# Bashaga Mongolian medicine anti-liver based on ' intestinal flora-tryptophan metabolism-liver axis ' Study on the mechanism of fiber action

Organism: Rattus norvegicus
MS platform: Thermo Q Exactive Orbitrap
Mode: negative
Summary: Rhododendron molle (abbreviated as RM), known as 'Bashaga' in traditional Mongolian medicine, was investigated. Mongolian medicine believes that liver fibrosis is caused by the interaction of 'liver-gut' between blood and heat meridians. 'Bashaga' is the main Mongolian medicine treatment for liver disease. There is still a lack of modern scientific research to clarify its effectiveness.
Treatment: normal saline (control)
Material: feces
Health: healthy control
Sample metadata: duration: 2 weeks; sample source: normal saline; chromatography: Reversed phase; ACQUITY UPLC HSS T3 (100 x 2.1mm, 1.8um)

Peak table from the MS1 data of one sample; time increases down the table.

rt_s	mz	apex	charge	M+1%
425	455.3169	1.0e7	1	33
425	473.3274	2.2e6	1	30
427	295.2278	7.4e5	1	20
429	509.2884	3.9e6	1	25
429	540.3306	7.5e5	-	-
429	482.2523	5.3e5	1	28
431	460.2836	1.7e6	1	28
434	224.9084	9.9e5	-	-
434	433.3323	6.7e5	1	26
436	347.2227	1.3e6	-	-
436	143.8640	8.0e5	-	-
436	271.2279	5.3e5	1	17
438	452.2784	6.8e7	1	23
438	552.2032	3.5e6	1	28
438	349.2384	3.3e6	1	24
438	905.5635	2.4e6	1	45
438	520.2656	2.3e6	1	25
438	141.8670	1.4e6	-	-
438	537.2560	1.1e6	1	20
440	311.2228	2.3e6	1	22
440	725.3961	6.6e5	1	43
442	373.2054	1.4e6	1	19
442	143.8641	7.2e5	-	-
442	222.8294	5.4e5	-	-
444	467.2779	5.3e6	1	23
447	540.3309	6.9e6	1	28
447	557.3208	6.7e5	1	24
447	478.2940	5.9e5	1	30
451	309.2073	2.4e6	1	17
455	295.2278	3.4e6	1	19
455	566.3463	7.9e5	1	30
458	429.2969	9.0e5	1	24
460	478.2940	1.9e6	1	28
462	455.3169	4.0e6	1	32
464	436.2833	4.4e6	1	25
466	457.3332	6.5e5	1	36
466	523.3126	5.8e5	1	25
471	566.3462	3.2e6	1	31
473	297.2436	1.4e7	1	18
473	363.2544	2.3e6	1	21
473	233.1544	1.8e6	1	17
473	141.8670	1.2e6	-	-
473	422.1086	9.3e5	1	26
473	397.1683	9.2e5	1	21
475	493.3019	5.4e5	-	-
475	373.2385	5.3e5	-	-
482	466.2938	2.1e6	1	25
484	313.2386	1.8e6	1	21
484	328.2493	9.0e5	1	20
486	462.2993	1.2e6	1	26
486	141.8670	9.7e5	-	-
486	293.2124	5.6e5	1	19
490	496.2683	1.1e6	1	24
490	134.8935	1.1e6	-	-
495	243.8991	5.8e6	-	-
495	245.8946	2.1e6	1	4
495	568.2178	1.4e6	1	37
495	604.1948	1.1e6	1	34
495	407.3168	1.0e6	1	25
495	475.3277	9.0e5	1	23
495	595.2368	7.6e5	1	36
497	476.2784	1.7e6	1	28
499	564.3330	1.1e6	1	40
501	507.3175	1.0e6	1	30
503	385.2750	8.3e5	1	28
505	457.3327	1.5e6	1	31
508	407.3167	1.2e6	1	30
510	377.2698	5.8e6	1	27
510	537.3280	1.1e6	1	28
510	375.2542	9.4e5	1	29
512	399.2539	1.1e6	1	27
514	279.2330	8.2e5	1	19
514	361.2750	5.6e5	-	-
518	342.2651	1.4e6	1	19
518	428.0277	6.2e5	-	-
521	299.2593	6.9e6	1	20
521	507.3173	7.6e5	1	28
521	399.1843	6.9e5	1	26
523	521.2210	1.0e6	1	28
523	536.1323	7.4e5	1	27
523	475.2160	6.7e5	-	-
523	545.3333	6.2e5	1	24
523	421.2963	5.9e5	-	-
523	132.8667	5.7e5	-	-
527	269.2124	1.7e6	1	18
529	480.3097	1.9e6	1	23
532	563.3436	1.1e6	1	31
532	439.2467	7.6e5	1	22
534	299.2592	3.1e7	1	20
534	493.2939	3.8e6	1	28
534	399.1842	3.1e6	1	24
534	424.1243	1.7e6	1	19
534	367.2466	9.4e5	1	20
534	460.1010	8.6e5	1	25
534	403.2855	7.4e5	1	28
534	484.1620	6.1e5	-	-
534	433.2958	5.4e5	1	24
534	418.1585	5.3e5	-	-
536	134.8935	6.2e6	-	-
536	568.2178	2.9e6	1	34
536	604.1949	2.5e6	1	32
536	595.2370	8.9e5	1	29
536	128.0090	8.1e5	-	-
536	135.8937	7.5e5	-	-
536	132.8667	6.6e5	-	-
536	608.1885	6.3e5	1	38
536	578.2470	6.3e5	-	-
536	216.8805	6.3e5	-	-
540	353.2123	5.4e5	-	-
542	591.3191	5.5e5	1	43
544	391.2857	3.0e6	1	29
544	363.2908	1.6e6	1	23
544	433.3325	6.0e5	1	26
547	521.3332	4.2e6	1	28
547	568.3621	1.3e6	1	33
553	445.3324	7.4e5	1	32
553	128.0090	6.7e5	-	-
553	116.9200	5.3e5	-	-
555	477.3434	2.7e6	1	27
557	439.2467	2.1e6	1	22
557	464.3146	1.6e6	1	23
560	271.2280	2.6e6	1	15
560	582.2334	7.2e5	1	37
560	618.2101	6.4e5	-	-
560	620.2070	5.7e5	1	38
562	475.3430	6.5e5	1	28
564	521.3332	3.1e6	1	29
566	547.3490	1.7e6	1	30
566	595.3850	7.2e5	1	37
568	435.3481	8.6e5	1	29
568	116.9200	6.3e5	-	-
573	389.3063	7.7e5	1	27
573	469.2572	5.9e5	1	25
575	403.2854	1.1e6	1	24
577	405.3011	6.9e6	1	28
577	297.2435	3.8e6	1	18
579	478.1347	1.1e6	1	22
579	453.1951	1.1e6	1	29
579	514.1112	6.4e5	1	29
579	401.1426	5.6e5	-	-
581	547.3490	3.5e6	1	31
581	377.3062	6.7e5	1	28
588	377.1427	2.6e6	1	20
588	545.3922	1.5e6	1	31
588	406.1454	9.4e5	1	24
588	396.1165	8.1e5	1	27
590	271.2280	4.6e6	1	17
590	439.2855	1.2e6	1	34
592	285.2436	1.6e6	1	18
592	514.1114	7.6e5	1	25
592	478.1347	6.6e5	-	-
592	453.1954	5.3e5	-	-
594	473.3275	5.6e5	1	25
596	623.4166	5.3e5	1	41
599	115.9195	9.2e6	1	11
599	327.1270	1.4e6	1	10
599	356.1299	7.5e5	1	24
601	441.3011	4.0e6	1	30
601	100.9323	1.3e6	-	-
605	434.2733	5.9e5	-	-
607	115.9195	1.1e7	1	12
609	427.1581	8.5e5	1	32
612	100.9323	1.9e6	-	-
612	417.3012	1.2e6	-	-
614	391.3220	3.6e6	1	28
616	353.1426	8.4e5	1	14
616	216.8533	7.9e5	-	-
618	100.9323	2.1e6	-	-
618	132.9223	6.2e5	-	-
620	339.2328	3.2e7	1	24
624	403.1581	5.2e6	1	29
624	488.1359	6.0e5	-	-
626	341.1425	8.9e6	1	19
626	360.1167	1.3e6	1	19
626	426.1204	1.2e6	-	-
626	113.9250	9.6e5	-	-
626	112.9844	7.5e5	-	-
626	370.1453	7.4e5	-	-
629	144.9224	4.4e6	-	-
633	117.9274	4.2e6	1	6
633	116.9198	3.6e6	-	-
633	136.8905	3.6e6	-	-
633	398.1320	3.3e6	1	26
633	549.3645	3.2e6	1	31
633	464.1357	2.2e6	1	30
633	642.3953	1.7e6	1	51
633	511.3097	1.5e6	1	30
633	429.1735	1.2e6	1	32
633	658.3903	1.1e6	1	51
633	395.1530	1.0e6	1	31
633	121.0283	9.3e5	1	4
633	248.9602	6.4e5	-	-
633	566.3545	6.2e5	-	-
633	316.9477	5.6e5	-	-
633	455.3168	5.5e5	-	-
633	440.0746	5.5e5	-	-
635	379.1582	4.4e7	1	28
635	116.9272	3.5e7	1	0
635	455.2108	3.4e6	-	-
635	165.0183	2.5e6	1	10
